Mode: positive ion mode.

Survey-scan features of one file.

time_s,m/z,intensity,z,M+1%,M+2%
56,325.117,6.7e2,1,17,-
56,382.085,6.0e2,-,-,-
56,383.085,4.9e2,-,-,-
56,343.129,3.8e2,-,-,-
56,127.041,3.0e2,1,10,-
56,335.068,2.8e2,-,-,-
56,705.194,2.2e2,-,-,-
56,145.052,2.0e2,-,-,-
56,363.073,1.4e2,-,-,-
56,163.066,1.4e2,-,-,-
56,685.244,1.4e2,1,30,-
56,361.140,1.2e2,-,-,-
56,261.041,1.0e2,-,-,-
56,489.195,7.9e1,-,-,-
56,366.117,7.0e1,-,-,-
56,109.030,6.9e1,-,-,-
56,271.087,6.1e1,-,-,-
57,365.109,4.4e2,-,-,-
57,490.182,2.3e2,1,17,-
57,276.123,2.3e2,-,-,-
57,145.054,2.0e2,-,-,-
57,441.106,7.8e1,-,-,-
57,883.264,7.5e1,2,76,-
57,723.204,3.1e2,1,24,14
57,1065.323,1.3e2,1,37,31
57,348.075,1.0e2,-,-,-
57,476.169,9.6e1,-,-,-
57,712.205,9.4e1,2,59,-
57,484.123,7.7e1,-,-,-
57,558.094,7.2e1,-,-,-
57,152.061,6.3e1,-,-,-
58,738.158,1.7e2,1,67,-
58,490.189,1.6e2,-,-,-
58,396.040,9.9e1,1,30,-
58,576.107,9.0e1,1,36,-
58,541.137,8.8e1,1,44,-
58,261.046,7.0e1,-,-,-
58,837.138,5.6e1,1,48,-
59,517.008,6.2e1,-,-,-
60,118.089,6.6e1,-,-,-
76,152.060,7.1e1,-,-,-
77,118.089,1.0e2,-,-,-
78,146.096,7.9e1,-,-,-
79,348.075,9.0e1,-,-,-
81,185.012,1.4e2,1,11,-
85,150.061,1.1e2,-,-,-
85,133.037,6.1e1,-,-,-
88,169.018,1.7e2,-,-,-
88,449.977,7.1e1,-,-,-
89,242.996,1.1e2,-,-,-
89,322.089,7.0e1,-,-,-
89,143.037,5.5e1,-,-,-
89,337.093,2.6e2,2,31,-
89,437.981,2.2e2,-,-,-
90,393.989,2.5e2,1,17,-
90,129.021,2.1e2,-,-,-
90,139.006,1.9e2,1,10,-
90,438.987,1.9e2,-,-,-
90,111.012,7.0e1,-,-,-
90,157.017,6.6e1,-,-,-
97,141.962,5.7e1,-,-,-
106,141.964,5.5e1,1,13,-
109,322.089,1.1e2,2,23,-
110,332.143,1.3e2,-,-,-
110,542.065,8.2e1,1,31,-
111,113.036,2.8e2,-,-,-
111,344.000,5.5e1,-,-,-
113,182.084,4.5e2,1,11,-
113,165.057,3.0e2,1,15,-
113,136.079,1.6e2,1,9,-
113,123.048,6.6e1,-,-,-
113,147.049,5.8e1,-,-,-
113,307.083,2.8e2,2,32,-
113,613.165,1.8e2,1,31,-
113,101.026,1.3e2,-,-,-
113,484.125,7.8e1,-,-,-
113,308.088,7.6e1,1,13,-
113,289.978,7.5e1,-,-,-
118,348.075,3.1e2,1,13,-
118,132.105,2.4e2,1,7,-
119,136.063,4.4e2,-,-,-
119,269.114,4.2e2,1,13,-
123,132.103,3.8e2,-,-,-
123,284.104,1.0e2,-,-,-
123,152.060,1.5e2,-,-,-
128,334.165,7.0e1,-,-,-
130,229.160,7.4e1,-,-,-
136,160.080,9.7e1,-,-,-
137,158.966,8.4e1,-,-,-
149,158.968,7.6e1,-,-,-
153,166.088,4.7e2,1,19,-
153,120.081,4.5e2,1,13,-
159,384.120,5.4e1,-,-,-
164,219.137,9.6e1,-,-,-
166,158.966,9.1e1,-,-,-
171,203.142,6.7e1,-,-,-
171,233.154,5.6e1,-,-,-
176,474.177,2.2e2,1,28,-
176,319.143,6.2e1,1,16,-
177,342.221,5.4e1,-,-,-
189,448.197,3.0e2,-,-,-
192,188.072,3.5e2,-,-,-
192,205.101,1.4e2,-,-,-
192,189.079,5.5e1,-,-,-
201,231.175,1.0e2,-,-,-
217,581.149,3.6e3,1,29,8
217,580.146,8.0e1,-,-,-
217,613.146,6.9e1,1,21,-
217,563.148,6.5e1,-,-,-
218,436.181,7.0e1,-,-,-
219,177.059,1.1e2,-,-,-
223,582.158,1.1e2,-,-,-
225,130.970,5.4e1,-,-,-
227,595.168,1.3e2,1,35,-
228,563.141,9.2e1,-,-,-
228,634.068,5.6e1,-,-,-
228,580.148,1.6e2,-,-,-
228,613.145,1.4e2,1,24,-
228,1161.312,1.2e2,1,56,-
228,1214.223,8.0e1,1,80,29
228,608.109,6.9e1,2,59,-
228,680.077,5.5e1,1,65,-
229,581.147,4.9e3,1,38,-
229,579.140,8.1e1,-,-,-
230,406.170,6.1e1,-,-,-
230,727.218,6.4e1,1,37,-
232,245.193,8.5e1,-,-,-
233,565.153,3.9e3,1,31,-
233,547.150,1.1e2,-,-,-
235,614.185,5.4e1,-,-,-
236,611.161,2.8e3,1,28,-
236,664.082,8.1e1,-,-,-
237,515.147,6.0e1,-,-,-
238,727.217,1.0e2,-,-,-
239,566.158,9.7e1,-,-,-
240,595.170,4.2e2,1,32,-
241,337.065,6.1e1,-,-,-
244,1129.314,1.3e2,-,-,-
244,1182.220,8.7e1,1,92,-
244,245.192,8.7e1,-,-,-
244,618.068,7.4e1,-,-,-
244,592.116,6.4e1,2,37,-
244,664.076,5.8e1,-,-,-
244,566.160,2.6e3,1,23,-
244,548.151,6.5e1,-,-,-
245,956.146,1.1e2,1,62,-
245,727.213,7.3e1,-,-,-
246,340.078,4.3e2,1,20,-
246,437.995,7.8e1,-,-,-
246,434.020,6.8e1,-,-,-
246,611.161,6.7e1,-,-,-
248,450.113,3.4e2,1,30,-
248,448.105,7.8e1,-,-,-
250,566.161,1.5e3,1,23,-
250,547.147,1.5e2,1,34,-
253,595.169,1.1e3,-,-,-
256,236.187,2.8e2,-,-,-
257,596.172,2.3e3,1,25,5
257,648.087,1.6e2,-,-,-
257,649.090,1.4e2,-,-,-
257,1242.246,1.0e2,1,87,35
257,617.155,6.0e1,-,-,-
258,433.119,2.1e2,1,26,-
261,480.226,2.8e2,-,-,-
261,579.176,1.7e2,1,35,-
263,179.073,7.5e1,-,-,-
264,757.205,3.4e2,1,38,16
265,626.185,3.3e3,1,23,6
265,787.213,1.2e3,1,37,-
265,482.241,2.3e2,1,30,-
265,463.127,2.0e2,1,22,-
265,678.093,2.0e2,-,-,-
265,1302.275,1.2e2,1,81,56
265,647.165,6.9e1,1,44,-
267,535.149,4.0e2,1,27,-
268,480.228,3.2e2,-,-,-
269,611.167,1.6e2,-,-,-
269,579.168,9.4e1,-,-,-
270,482.241,1.4e2,1,25,7
271,801.229,8.5e1,1,42,-
271,653.144,7.4e1,-,-,-
272,683.151,5.8e2,1,33,-
273,319.086,7.7e1,-,-,-
273,433.117,3.2e2,1,25,-
275,757.204,1.6e2,-,-,-
275,609.191,5.9e1,-,-,-
275,787.214,3.3e2,1,38,-
275,579.176,1.5e2,1,29,-
279,339.077,1.9e2,1,19,-
279,669.172,1.5e2,-,-,-
280,503.196,1.3e2,1,40,-
280,593.155,7.8e1,1,35,-
281,147.046,9.0e1,-,-,-
283,463.125,8.9e2,1,26,-
284,449.108,1.0e3,1,20,5
286,479.120,2.2e2,1,30,-
287,158.965,1.0e2,-,-,-
291,855.142,1.0e2,-,-,-
291,854.141,9.3e1,-,-,-
291,802.234,4.1e3,1,25,6
291,805.232,9.0e1,-,-,-
291,177.059,7.2e1,-,-,-
291,823.199,5.9e1,-,-,-
291,827.683,5.9e1,2,88,-
292,741.206,1.1e3,1,34,11
292,771.213,8.1e3,1,41,11
293,825.140,1.0e2,-,-,-
298,579.179,1.6e2,-,-,-
298,567.176,6.9e1,-,-,-
302,639.194,1.4e3,1,30,8
304,609.183,4.6e2,1,31,8
306,577.159,3.4e2,1,26,-
307,625.182,3.2e2,1,31,-
307,741.210,1.1e2,-,-,-
307,317.036,8.0e1,-,-,-
308,569.193,7.7e1,1,22,-
308,595.170,1.9e2,-,-,-
309,771.215,2.4e2,1,40,-
309,801.229,1.9e2,-,-,-
313,433.116,1.8e2,-,-,-
315,353.091,2.1e2,1,19,-
316,859.198,6.3e2,1,40,14
316,891.192,5.5e1,-,-,-
317,829.188,6.8e1,1,52,-
318,588.084,7.0e1,-,-,-
318,988.272,5.4e1,-,-,-
318,494.134,1.4e3,-,-,-
318,985.266,1.4e3,1,47,-
318,495.147,3.6e2,1,17,-
318,492.131,1.4e2,-,-,-
318,1038.191,1.1e2,1,90,-
318,331.088,8.8e1,1,26,-
319,955.262,1.1e2,-,-,-
320,463.123,1.3e3,1,24,-
320,214.182,3.3e2,1,18,-
321,845.221,1.5e2,-,-,-
324,130.970,6.6e1,-,-,-
328,659.202,8.0e1,-,-,-
330,831.240,2.0e2,1,45,-
331,493.139,2.5e2,1,28,-
332,771.211,6.0e1,-,-,-
332,689.211,5.0e2,1,41,10
332,719.224,1.6e2,1,42,-
332,515.157,5.4e1,-,-,-
334,801.227,1.1e2,1,46,17
338,659.202,1.8e2,1,41,11
339,719.224,7.5e1,1,39,-
340,801.229,1.6e2,1,48,-
343,689.212,7.8e2,1,32,-
345,771.222,9.6e1,-,-,-
359,158.965,1.4e2,-,-,-
363,699.198,8.0e1,-,-,-
368,689.214,7.2e1,-,-,-
387,130.971,6.3e1,-,-,-
389,130.969,6.3e1,-,-,-
399,130.969,5.7e1,-,-,-
405,128.955,6.2e1,-,-,-
425,331.083,7.1e2,1,22,4
427,527.158,2.4e2,1,38,-
428,301.076,7.9e1,-,-,-
429,149.136,7.3e1,-,-,-
430,275.201,6.3e2,-,-,-
430,293.215,4.1e2,1,25,-
430,351.217,2.6e2,-,-,-
430,711.382,2.4e2,1,35,50
430,195.141,2.1e2,-,-,-
430,364.138,1.8e2,-,-,-
430,276.209,1.4e2,-,-,-
430,383.157,8.8e1,-,-,-
430,681.426,5.9e1,-,-,-
430,385.157,5.7e1,-,-,-
430,374.293,5.7e1,-,-,-
432,497.148,8.0e1,-,-,-
437,130.968,5.4e1,-,-,-
438,527.160,1.8e2,1,33,-
440,128.955,6.5e1,-,-,-
451,165.132,5.6e1,-,-,-
453,128.954,5.6e1,-,-,-
455,714.406,2.8e2,1,70,-
455,266.066,9.5e1,-,-,-
455,717.413,8.7e1,-,-,-
455,149.137,8.1e1,1,10,-
455,387.173,5.6e1,-,-,-
456,295.230,3.1e2,1,22,-
456,353.235,2.1e2,1,24,-
456,195.142,2.1e2,-,-,-
456,307.092,8.5e1,1,24,-
456,277.221,2.0e2,1,21,-
456,366.156,9.6e1,1,35,-
461,197.158,8.1e1,-,-,-
462,179.146,2.6e2,-,-,-
462,161.136,2.2e2,1,15,-
462,482.243,1.3e2,-,-,-
462,238.070,9.8e1,-,-,-
462,269.088,7.3e1,-,-,-
462,483.243,7.2e1,-,-,-
462,271.089,6.3e1,-,-,-
477,549.314,7.7e1,-,-,-
486,186.962,5.5e1,-,-,-
492,128.956,6.8e1,-,-,-
493,158.965,1.5e2,1,12,-
498,130.970,7.0e1,-,-,-
498,228.199,5.6e1,1,15,-
517,113.967,7.2e1,-,-,-
534,158.966,1.3e2,1,13,-
535,113.967,6.3e1,-,-,-
539,186.964,5.5e1,-,-,-
545,404.211,6.4e1,1,32,-
546,387.183,5.8e2,1,27,-
546,432.242,1.9e2,-,-,-
546,409.169,7.7e1,-,-,-
546,105.073,7.6e1,-,-,-
547,418.228,1.2e2,1,33,8
549,433.245,5.4e1,-,-,-
551,128.954,5.6e1,-,-,-
577,128.955,5.4e1,-,-,-
591,186.965,5.5e1,-,-,-
617,353.273,2.8e2,-,-,-
617,699.364,1.2e2,-,-,-
617,694.406,1.6e2,1,36,-
617,497.319,1.4e2,-,-,-
617,730.293,9.7e1,-,-,-
617,367.150,8.6e1,2,34,-
618,659.371,1.1e2,-,-,-
618,354.279,8.5e1,-,-,-
619,731.300,6.0e1,-,-,-
624,476.283,1.4e2,1,23,-
627,518.329,3.5e2,1,36,-
627,520.283,7.0e1,-,-,-
633,694.407,9.7e1,1,39,-
634,353.273,1.9e2,1,29,-
634,699.363,7.2e1,-,-,-
636,353.276,1.9e2,-,-,-
636,730.291,6.1e1,-,-,-
638,476.282,1.0e2,-,-,-
641,518.331,1.8e2,1,29,-
645,476.289,6.7e1,-,-,-
656,277.221,1.7e2,1,28,-
665,158.966,7.9e1,-,-,-
668,333.247,1.8e2,-,-,-
671,478.298,3.4e2,1,27,-
674,520.344,7.7e2,1,29,6
678,353.275,1.6e2,-,-,-
679,579.290,1.1e2,-,-,-
679,497.321,6.3e1,-,-,-
680,522.303,1.2e2,-,-,-
681,522.294,1.3e2,-,-,-
686,478.299,2.8e2,1,29,8
689,520.345,4.9e2,1,32,-
690,335.263,1.5e2,-,-,-
694,537.306,6.4e1,-,-,-
695,353.274,1.5e2,1,26,-
701,337.283,7.0e1,-,-,-
702,337.278,7.2e1,-,-,-
709,139.993,5.5e1,-,-,-
715,335.265,5.4e1,-,-,-
721,401.294,7.8e1,-,-,-
721,440.365,7.5e1,1,25,-
722,357.270,7.2e1,1,29,-
722,380.341,6.2e1,-,-,-
722,335.277,1.1e2,-,-,-
723,424.367,5.6e1,-,-,-
725,454.300,1.4e2,-,-,-
729,496.345,3.5e2,1,31,-
733,522.362,1.2e2,1,38,9
733,497.348,7.0e1,-,-,-
734,158.966,5.5e1,-,-,-
750,522.366,7.2e1,-,-,-
776,337.280,8.5e1,-,-,-
784,139.993,6.5e1,-,-,-
806,184.992,5.4e1,-,-,-
809,184.990,5.3e1,-,-,-
814,539.194,6.7e1,1,44,-
816,311.263,3.0e2,1,25,-
816,447.261,8.5e1,-,-,-
818,465.268,1.2e2,1,23,-
820,447.255,7.5e1,1,30,-
821,539.203,6.4e1,-,-,-
834,184.993,6.4e1,-,-,-
846,243.892,5.4e1,-,-,-
849,279.239,5.4e1,-,-,-
855,531.410,6.2e1,-,-,-
858,143.965,6.5e1,-,-,-
862,184.991,7.4e1,-,-,-
873,139.993,8.9e1,-,-,-
875,465.267,8.7e1,-,-,-
876,243.890,6.6e1,1,15,51
881,447.259,9.1e1,-,-,-
890,141.985,5.3e1,-,-,-
895,141.987,5.9e1,-,-,-
903,313.280,1.4e2,-,-,-
904,141.000,7.8e1,-,-,-
904,186.987,5.4e1,-,-,-
905,112.521,9.0e1,-,-,-
906,115.969,6.4e1,-,-,-
908,186.985,6.0e1,-,-,-
908,111.523,1.5e2,-,-,-
908,507.275,8.7e1,-,-,-
908,140.997,7.9e1,-,-,-
909,541.220,6.5e1,-,-,-
